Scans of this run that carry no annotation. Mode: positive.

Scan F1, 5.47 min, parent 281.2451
97.1031 74
111.1187 70
141.1283 51
175.1389 56
189.1610 100
207.1788 56
245.2088 51
253.2416 62
263.2184 67
263.2390 97

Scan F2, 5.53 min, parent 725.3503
227.1290 5
337.1016 21
338.1217 6
391.0853 5
411.0450 6
411.1599 5
411.2420 100
412.2384 28
533.1362 5
723.4180 8

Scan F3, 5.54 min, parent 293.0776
93.0599 5
105.0309 6
149.1024 6
151.0482 6
164.1190 7
195.1097 5
231.2044 5
235.1515 6
275.1995 7
293.0791 100

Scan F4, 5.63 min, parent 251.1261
149.0245 24
149.1348 29
160.0714 8
167.1070 21
169.1207 15
197.0771 19
233.1279 18
235.0993 34
242.0411 22
251.1235 100

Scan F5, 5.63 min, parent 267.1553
85.0255 14
109.0600 15
141.0868 16
141.1126 20
215.1731 19
231.1333 13
249.0933 11
251.1766 16
251.2008 28
267.1530 100

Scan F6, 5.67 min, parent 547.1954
149.0622 13
167.0760 4
215.0295 4
229.9193 5
233.0758 21
267.1582 4
337.1073 100
338.1065 27
512.3909 4
545.3614 26

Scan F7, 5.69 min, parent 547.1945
149.0638 4
233.0763 16
337.1011 100
338.0548 3
338.1051 22
339.1119 6
411.1804 3
431.2368 3
471.2225 3
545.3733 12

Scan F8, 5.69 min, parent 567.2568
119.0824 18
215.1349 14
227.1238 16
253.1442 15
261.1123 16
295.2111 16
337.0346 19
337.1069 100
338.1087 34
531.3462 17

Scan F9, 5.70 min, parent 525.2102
147.0829 12
175.1436 12
203.1030 13
261.1112 28
275.1563 16
288.2058 13
305.0944 20
409.0412 18
409.1322 12
525.2047 100

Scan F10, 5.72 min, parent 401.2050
105.0322 6
149.0627 7
172.0742 6
181.0986 6
183.0759 6
271.0670 9
284.2001 7
345.1498 11
399.2172 6
401.2023 100

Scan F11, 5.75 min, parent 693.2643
163.0649 6
333.2027 4
337.0948 6
351.0439 5
351.1201 51
352.1323 13
365.1360 100
366.1372 17
367.1198 5
367.1510 4

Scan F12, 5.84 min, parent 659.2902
209.0456 17
270.1617 21
318.2087 19
337.0935 32
344.8591 19
345.1685 100
365.1113 17
401.2130 23
446.3466 21
657.3525 28

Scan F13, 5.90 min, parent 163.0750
105.0332 71
106.0417 5
133.4471 11
163.0775 100

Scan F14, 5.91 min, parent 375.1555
105.0318 9
149.0612 100
190.9530 13
211.1391 9
253.1378 9
259.1184 9
315.1947 15
337.1045 14
337.2658 12
369.1692 21

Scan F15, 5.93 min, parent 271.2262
83.0818 9
109.1004 10
111.0823 10
111.1118 13
165.1324 10
169.0894 9
216.0234 10
225.2132 15
253.2162 9
271.2222 100

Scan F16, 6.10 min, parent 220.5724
105.0364 47
105.0720 20
163.0264 15
163.0735 100
197.0056 18
204.1810 11
214.9842 10

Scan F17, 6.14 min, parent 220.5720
99.0625 8
105.0312 30
106.0470 11
158.9447 7
163.0751 100
164.0679 11
179.9886 2
197.0031 9
209.0296 4
215.0164 9

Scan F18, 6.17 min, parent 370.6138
91.0427 13
105.0351 42
136.0704 15
147.0678 12
163.0750 100
164.0625 18
164.0842 16
191.1755 13
239.0829 11
309.0596 12

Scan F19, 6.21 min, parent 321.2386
123.1139 7
165.1287 8
179.1582 7
187.0857 13
237.1416 6
281.2067 6
281.2516 18
304.2076 7
319.2211 6
321.2355 100

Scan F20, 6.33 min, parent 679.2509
261.1083 7
319.2286 3
337.0361 5
337.1029 41
338.1032 7
365.1347 100
366.1400 27
381.1321 12
382.1197 4
382.1495 3

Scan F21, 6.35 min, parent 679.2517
177.1164 3
189.1178 2
291.2383 2
337.1043 45
338.1058 11
365.0397 3
365.1353 100
366.1385 25
367.1339 2
677.4184 4

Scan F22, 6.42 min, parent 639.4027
109.0867 5
131.0769 4
133.0781 12
287.1331 4
365.1090 5
459.2872 4
633.4148 4
636.4290 4
637.3605 7
639.4020 100

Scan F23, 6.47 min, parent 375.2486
89.0591 9
93.0684 14
149.0411 12
149.0581 28
165.1235 13
179.0550 9
195.1212 26
196.1254 8
208.1094 8
375.2502 100

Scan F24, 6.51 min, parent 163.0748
102.1291 5
105.0093 5
105.0310 24
106.0364 6
163.0732 100

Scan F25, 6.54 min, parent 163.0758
95.0807 3
105.0303 44
106.0331 14
148.9604 5
163.0726 100

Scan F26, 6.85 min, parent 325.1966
133.0709 4
184.2076 5
186.2208 9
197.1909 3
281.2530 4
286.2965 4
307.2530 8
311.1494 4
323.2490 3
325.1946 100

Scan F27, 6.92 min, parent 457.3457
113.1359 4
163.0622 4
187.1436 3
225.0685 5
232.1386 4
234.1517 4
327.1279 6
370.3922 3
455.3433 8
457.3495 100

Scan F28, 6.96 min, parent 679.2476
337.1029 46
338.1045 7
339.1075 2
364.9674 1
365.0270 2
365.1344 100
366.1387 20
367.1351 2
663.4404 2
677.4752 11

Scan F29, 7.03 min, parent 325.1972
110.9836 8
111.1032 3
153.1238 5
199.1086 7
233.0663 4
267.0493 7
267.2463 4
286.2898 4
323.1297 5
325.1942 100

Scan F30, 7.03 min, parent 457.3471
105.0664 3
172.1282 3
175.1011 6
231.2082 3
273.0771 3
327.1578 3
366.2552 3
377.2347 3
439.3165 6
457.3479 100

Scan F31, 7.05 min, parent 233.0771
81.8677 7
147.1160 10
179.8856 3
233.0752 100

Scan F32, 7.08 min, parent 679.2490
223.1752 1
243.1008 2
337.1038 38
338.1054 9
339.1020 2
365.1335 100
366.1378 16
367.1436 3
661.5589 1
677.4617 4

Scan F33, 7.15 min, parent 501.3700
89.0617 9
147.1097 11
159.1201 9
173.0897 9
175.1098 9
261.1075 10
349.2105 9
469.3243 9
499.3148 10
501.3690 100

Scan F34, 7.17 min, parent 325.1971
92.0454 8
108.9833 4
135.1203 5
235.2062 4
265.1970 4
269.1398 5
289.1711 5
291.2728 9
307.2637 5
325.1957 100

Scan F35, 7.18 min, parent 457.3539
91.0547 15
95.0897 17
169.0934 17
325.2672 15
327.2573 16
342.2710 16
415.2317 18
439.3601 16
455.3076 19
457.3483 100

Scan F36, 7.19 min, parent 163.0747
105.0348 56
163.0741 100

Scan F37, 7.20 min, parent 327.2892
95.0859 13
165.1236 11
169.1602 11
183.1405 18
197.1858 13
207.1726 12
211.2135 11
291.2776 22
325.1963 100
325.2648 37

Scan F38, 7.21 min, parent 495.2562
109.0627 4
327.0660 5
383.1331 14
439.1906 18
440.1962 6
440.2195 7
479.3796 4
493.2827 5
493.3124 7
495.2542 100

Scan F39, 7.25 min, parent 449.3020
97.1049 43
140.1203 38
143.0689 38
163.1057 51
175.1540 46
354.3277 36
357.2785 43
367.3396 43
433.3268 37
447.3053 100

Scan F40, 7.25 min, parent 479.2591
148.1260 15
177.1294 18
233.1467 16
248.1908 16
349.1729 13
383.2229 20
423.1964 14
477.2596 22
477.3696 19
479.2625 100

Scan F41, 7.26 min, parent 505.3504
101.0531 75
101.0627 83
155.0707 90
167.1082 86
171.0625 96
175.1475 100
185.0790 75
190.9834 73
216.1579 77
347.1923 82

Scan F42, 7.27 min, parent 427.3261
109.0647 48
109.0975 87
137.1344 71
152.0981 59
197.1351 51
215.1366 64
223.1478 54
381.3170 72
410.3548 83
411.3574 100

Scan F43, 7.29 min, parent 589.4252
150.0946 5
153.1275 5
278.1900 5
391.2530 4
411.3678 6
412.3537 6
429.3694 6
587.2982 11
587.3597 5
589.4275 100

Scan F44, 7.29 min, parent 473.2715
161.1350 55
185.0000 44
231.0003 45
259.0837 40
261.1024 47
287.0754 100
315.1454 54
343.1295 56
371.1978 84
471.3428 46

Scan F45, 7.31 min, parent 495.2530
101.0620 16
177.1045 12
385.1388 22
431.3159 14
439.1874 19
441.2057 51
479.3809 60
480.3931 22
493.2891 29
495.2562 100

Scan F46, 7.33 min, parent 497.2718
217.1549 9
283.1667 9
329.0377 12
365.1998 27
385.1456 22
441.1984 25
479.3890 38
495.2498 25
495.3319 9
497.2683 100

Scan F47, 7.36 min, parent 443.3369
95.0862 23
161.0926 39
179.0721 44
237.1627 22
259.0210 38
286.2032 29
428.3632 23
441.3258 37
441.3770 23
443.3411 100

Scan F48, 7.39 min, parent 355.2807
141.0803 26
152.1070 17
241.1644 17
255.0448 18
261.2335 16
311.2532 21
313.2952 20
320.3133 16
335.2339 16
355.2763 100

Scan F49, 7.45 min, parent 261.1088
157.0962 100
207.0233 100

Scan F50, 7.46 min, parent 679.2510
170.9548 11
242.1631 17
315.2604 12
319.0605 12
337.1019 100
338.1013 32
365.1331 87
366.0966 15
366.1351 36
567.3486 12

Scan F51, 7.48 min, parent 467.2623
159.1187 16
163.0596 13
177.0919 17
185.1346 14
221.2232 15
251.1231 16
311.3004 16
430.3404 15
465.3364 14
467.2611 100

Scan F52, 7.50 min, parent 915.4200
259.0357 6
315.0963 11
443.1895 5
527.2663 5
545.2399 5
575.2878 6
601.3125 100
602.3165 40
603.2761 6
603.3268 6

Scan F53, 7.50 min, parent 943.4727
309.2838 7
384.2288 8
479.2564 8
499.2583 9
527.2224 8
601.2271 21
601.3130 100
602.2382 13
602.2965 23
603.3221 15

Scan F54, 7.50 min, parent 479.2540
125.0956 6
151.0973 5
197.0932 6
245.1484 7
261.0035 6
335.3098 5
423.1609 7
423.2043 8
477.3465 7
479.2603 100

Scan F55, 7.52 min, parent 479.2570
97.1021 77
107.0887 65
135.1087 67
176.0199 68
211.1455 65
267.1475 62
423.2137 100
443.3432 65
459.3467 93
460.3449 72

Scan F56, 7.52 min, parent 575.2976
152.1332 20
179.0615 22
180.9858 30
200.1549 19
261.1116 100
337.1007 36
338.1097 21
365.1209 86
366.1398 29
575.3035 98

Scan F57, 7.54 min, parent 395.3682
81.0592 73
95.0894 100
127.0950 76
187.1541 93
188.1321 76
199.1482 77
249.2519 77
340.2939 76
378.2212 84
393.3657 94

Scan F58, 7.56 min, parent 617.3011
179.0621 5
259.0308 9
269.1180 4
269.1388 8
275.0330 5
315.0973 16
351.1400 5
389.1713 9
561.2038 5
617.3000 100

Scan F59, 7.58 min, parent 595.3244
180.9868 100
181.9923 20
250.9929 19
349.1770 36
449.2326 24
465.1836 33
521.1656 27
521.2399 30
539.2585 34
595.3203 93

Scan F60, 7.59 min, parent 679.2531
227.1308 5
322.2410 3
337.0293 5
337.1021 54
338.1023 11
365.0167 4
365.1335 100
366.1308 14
367.1396 3
443.3640 3

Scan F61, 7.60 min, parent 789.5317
235.0022 5
257.2499 6
337.1034 11
338.1004 4
361.2452 5
365.1259 8
443.2817 6
632.3893 5
786.5301 8
789.5306 100

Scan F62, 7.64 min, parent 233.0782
233.0186 8
233.0778 100
233.1856 5

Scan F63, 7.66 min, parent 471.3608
203.1784 7
229.1858 3
288.2006 4
327.2332 3
411.2509 3
435.3306 4
453.3361 10
455.3392 4
468.3748 3
471.3658 100

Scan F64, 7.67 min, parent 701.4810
124.1042 13
223.0623 12
257.1324 13
261.1138 17
275.2750 14
291.1830 14
321.2967 12
365.0660 16
368.2597 15
701.4854 100

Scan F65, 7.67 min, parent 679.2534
305.1486 3
310.3080 3
336.9184 3
337.0531 5
337.1055 54
338.1075 10
365.1320 100
366.1405 23
677.3763 4
677.4193 6

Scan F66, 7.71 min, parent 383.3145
91.0489 8
98.1085 8
139.1443 8
140.1164 9
280.1987 7
318.7212 11
338.3479 15
340.2098 8
381.2870 21
383.3182 100

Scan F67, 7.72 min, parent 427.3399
95.0508 47
109.0831 30
161.1404 31
207.1385 34
222.1990 35
407.3309 29
408.3674 42
411.3571 36
425.3239 55
427.3354 100

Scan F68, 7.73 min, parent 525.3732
117.0700 2
141.0545 2
159.0980 2
179.1003 2
267.1255 2
293.2056 3
426.7280 2
437.3206 2
523.3509 10
525.3716 100

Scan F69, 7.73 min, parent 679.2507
222.1306 5
243.0914 5
245.1378 5
337.1018 47
338.0968 8
365.0554 9
365.1355 100
366.1304 30
367.1379 8
677.3514 5

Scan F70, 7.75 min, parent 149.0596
93.6278 8
105.0249 21
149.0598 100

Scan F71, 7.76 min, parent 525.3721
177.1221 14
209.0873 11
215.1517 10
225.1082 14
251.0306 12
355.2470 13
398.2503 12
522.3777 12
523.2836 19
523.3573 100

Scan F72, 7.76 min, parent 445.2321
177.1075 22
233.0736 37
264.2436 20
389.1636 27
407.3281 22
427.3166 20
427.3534 22
443.2948 51
443.3373 46
445.2331 100

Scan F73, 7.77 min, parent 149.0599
105.0245 16
149.0606 100

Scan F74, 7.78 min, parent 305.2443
149.1323 100
179.9823 43
220.1599 68
247.1615 64
261.1399 85
265.0708 38

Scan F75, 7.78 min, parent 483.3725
97.1017 12
125.0754 8
125.0924 5
163.1134 4
189.1086 5
227.1297 7
239.2350 7
481.3148 4
481.3769 7
483.3684 100

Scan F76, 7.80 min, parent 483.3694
77.0113 9
96.0772 21
125.0966 9
202.0856 9
227.1143 10
232.9542 9
239.2370 16
241.1564 10
481.3405 20
483.3736 100

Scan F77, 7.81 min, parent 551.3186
217.0808 7
259.1570 6
293.1966 5
338.1019 6
362.2688 6
395.2138 8
451.2552 9
477.2347 8
549.3094 13
551.3181 100

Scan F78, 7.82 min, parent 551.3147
172.0907 13
281.1404 14
378.2979 13
421.1938 13
449.2174 13
449.2443 13
507.2748 13
549.2466 16
549.3061 46
551.3168 100

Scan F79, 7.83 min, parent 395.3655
83.0886 64
95.0866 65
137.0796 76
147.1080 52
175.1566 72
180.1797 53
255.2146 100
264.2095 61
275.2575 68
393.3424 90

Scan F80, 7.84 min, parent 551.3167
293.2027 3
449.1752 5
449.2128 4
449.2633 4
477.2467 7
549.2972 7
549.3471 3
549.3753 4
549.4323 3
551.3163 100

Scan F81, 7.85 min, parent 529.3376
195.0664 15
223.0593 22
227.0889 12
251.0573 100
252.0615 14
269.0599 52
297.1413 13
325.1140 39
381.1839 60
455.2661 14

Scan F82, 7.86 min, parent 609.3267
82.9264 16
163.0828 13
199.1315 13
267.1538 16
497.1856 17
591.4743 22
606.5054 13
607.3984 18
607.4498 29
609.3333 100

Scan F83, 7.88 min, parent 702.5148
95.0898 33
187.0636 32
275.0313 32
275.0581 46
319.0412 40
365.0562 55
365.1226 32
540.4579 91
541.4681 100
684.4631 33

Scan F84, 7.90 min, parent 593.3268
109.0976 9
264.2066 7
297.2047 9
353.2905 9
412.3841 8
537.2636 16
591.3205 21
591.4017 8
591.4353 13
593.3314 100

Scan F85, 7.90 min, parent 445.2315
131.0779 28
163.1365 14
177.1249 16
179.0718 15
189.0887 14
233.0989 15
299.2223 14
315.0998 15
443.3279 64
445.2348 100

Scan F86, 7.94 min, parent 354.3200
76.9222 9
111.0638 22
137.1340 31
235.1368 35
279.2405 17
331.2155 22
331.2973 100
332.3010 28
352.3170 8
354.3229 43

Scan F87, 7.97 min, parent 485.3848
149.0448 6
149.0942 5
192.1151 5
211.1128 5
482.3805 8
483.3148 7
483.3527 5
483.3767 5
483.4095 7
485.3864 100

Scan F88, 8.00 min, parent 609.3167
117.0924 14
175.1290 12
279.0361 11
279.0890 12
287.1521 13
403.2020 12
423.3629 11
607.2896 29
607.3476 100
607.4335 12

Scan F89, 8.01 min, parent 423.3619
81.0402 29
95.0775 37
163.1467 28
180.9917 100
200.0010 27
211.1446 28
237.0461 39
243.2114 32
405.3595 73
421.3105 31

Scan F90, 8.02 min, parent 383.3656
97.1051 21
109.0882 22
145.1004 25
161.1137 36
175.1463 26
204.1830 22
229.2056 21
287.2665 34
301.2940 25
383.3705 100

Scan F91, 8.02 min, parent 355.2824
95.0183 20
121.0617 17
122.0715 20
133.0822 17
279.2240 31
319.3039 15
331.8761 18
349.3260 15
353.3181 15
355.2783 100

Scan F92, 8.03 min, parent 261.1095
164.1516 4
261.1096 100

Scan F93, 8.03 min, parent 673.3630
139.1486 11
176.1194 9
231.0680 10
311.2121 9
407.2066 21
408.2047 12
618.3077 10
670.9692 12
671.4539 15
673.3705 100

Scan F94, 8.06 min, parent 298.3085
140.1193 6
144.1379 6
149.1367 6
157.1309 8
171.1172 8
185.1478 9
240.2386 6
276.2534 7
280.2678 6
298.3060 100

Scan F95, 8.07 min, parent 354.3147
96.0019 46
99.0645 89
141.1330 34
161.1271 53
217.1175 48
279.1452 48
279.2040 46
313.2564 34
331.2513 37
331.3064 100

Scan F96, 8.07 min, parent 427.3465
83.0885 19
101.0654 18
109.0985 18
174.1442 21
212.1572 20
285.1943 22
409.3632 23
411.3814 37
425.2865 21
425.3372 100

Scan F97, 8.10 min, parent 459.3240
121.0665 13
203.1778 15
221.1889 17
243.2077 26
423.3604 13
439.3468 25
440.3710 14
457.3292 37
457.3652 39
459.3202 100

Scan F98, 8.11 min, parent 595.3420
132.0923 6
157.0991 6
167.1068 9
237.1074 6
277.2109 7
301.2756 6
415.3210 7
437.3625 6
593.4223 9
595.3473 100

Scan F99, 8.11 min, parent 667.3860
169.0124 56
187.0163 65
197.0083 40
215.0076 44
233.0326 36
271.0789 62
281.1403 46
383.1920 52
401.2130 100
457.2877 95

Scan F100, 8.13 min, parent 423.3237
161.1332 75
171.1217 62
175.1527 79
180.9973 83
223.0301 64
245.2110 75
285.1952 66
311.0849 73
324.2890 100
367.1565 77

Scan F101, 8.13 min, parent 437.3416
99.0062 76
142.1117 98
187.1560 84
257.1732 68
349.2507 73
402.3768 83
402.3935 100
419.3176 79
423.2826 79
435.3435 84

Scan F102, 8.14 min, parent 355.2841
117.0754 19
132.0926 27
170.1028 25
175.1093 15
183.1040 27
188.9016 19
313.2889 37
331.3001 36
332.2586 15
355.2811 100

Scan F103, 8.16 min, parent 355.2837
103.0572 19
117.0679 36
159.0579 15
222.0597 21
263.0921 21
313.3134 20
331.2854 23
331.3130 22
332.3016 13
355.2854 100

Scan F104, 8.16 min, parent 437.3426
134.1153 83
153.0975 56
213.9964 87
249.2445 60
268.2218 100
381.3469 73
420.7431 76
421.3768 67
435.3173 84
435.3788 59

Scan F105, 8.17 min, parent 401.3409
119.0894 42
159.1130 41
163.1172 37
177.1373 36
213.1527 38
290.1376 36
381.3482 34
399.2445 33
399.2898 100
399.3386 87

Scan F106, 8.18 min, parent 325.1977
125.1277 41
177.1448 33
215.1425 34
267.2190 31
267.2627 64
269.1286 30
285.2816 100
303.3063 41
304.2872 39
323.1679 49

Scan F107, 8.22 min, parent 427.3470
95.0819 9
97.0633 8
125.0601 21
143.0690 41
170.1197 8
217.1967 8
268.2681 8
409.3358 23
425.3725 22
427.3521 100

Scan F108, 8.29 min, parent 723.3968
113.1272 53
117.0905 52
175.1347 83
307.1069 61
400.2195 58
453.3334 59
593.3187 100
621.3281 72
667.3157 76
721.3856 90

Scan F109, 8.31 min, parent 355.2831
83.0837 11
143.1054 12
151.1323 9
222.0410 6
305.2401 7
319.3399 2
339.1795 13
339.3065 12
355.2838 100

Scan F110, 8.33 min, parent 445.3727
97.0670 61
97.1003 81
159.1249 76
205.1260 99
381.3451 100
393.3109 60
409.3504 86
427.3456 69
428.3461 74
443.3677 65

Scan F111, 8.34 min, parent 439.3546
96.0923 65
109.1001 75
112.1283 58
189.1626 69
217.1503 78
233.1522 87
269.2005 53
421.2913 62
422.3635 71
437.3300 100

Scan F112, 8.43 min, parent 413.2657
95.0865 19
159.1201 13
173.1316 21
177.1302 17
201.1657 21
227.1810 14
395.3679 86
396.3716 35
411.3608 88
413.2611 100

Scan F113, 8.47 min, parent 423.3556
173.1360 34
180.9898 62
205.2002 41
217.1915 37
241.1969 33
243.2105 45
269.2158 37
327.2775 47
421.3700 38
423.3559 100

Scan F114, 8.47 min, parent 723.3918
337.1053 43
411.3399 13
499.1478 12
611.2633 12
667.3326 21
668.2855 12
720.4468 13
721.3794 27
721.4254 19
723.3882 100

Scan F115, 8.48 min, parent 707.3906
83.0529 28
179.1573 31
183.0972 32
204.0537 31
233.0703 26
297.0153 32
337.1160 40
365.1208 100
366.1354 42
705.5576 31

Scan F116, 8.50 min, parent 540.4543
136.0825 21
156.1028 41
227.1445 16
255.1732 15
274.1741 15
313.2863 16
335.1625 15
537.3898 12
538.3817 19
540.4588 100

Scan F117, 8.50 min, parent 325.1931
95.0858 27
156.9835 16
173.0923 22
239.1620 14
283.3224 24
284.2667 27
307.2988 26
308.2154 17
323.2513 22
325.1918 100

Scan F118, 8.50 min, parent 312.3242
116.1052 6
121.0980 9
149.0712 11
267.1366 4
312.3232 100

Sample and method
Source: Homo sapiens
Instrument: maXis
Study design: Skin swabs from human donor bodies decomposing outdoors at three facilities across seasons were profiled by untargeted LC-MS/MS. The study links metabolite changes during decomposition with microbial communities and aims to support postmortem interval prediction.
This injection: clinical group: deceased; material: skin swab; method: reverse phase C18, positive ESI, maXis II; treatment: decomposition of donor body outdoors; extract: 80% methanol
Project: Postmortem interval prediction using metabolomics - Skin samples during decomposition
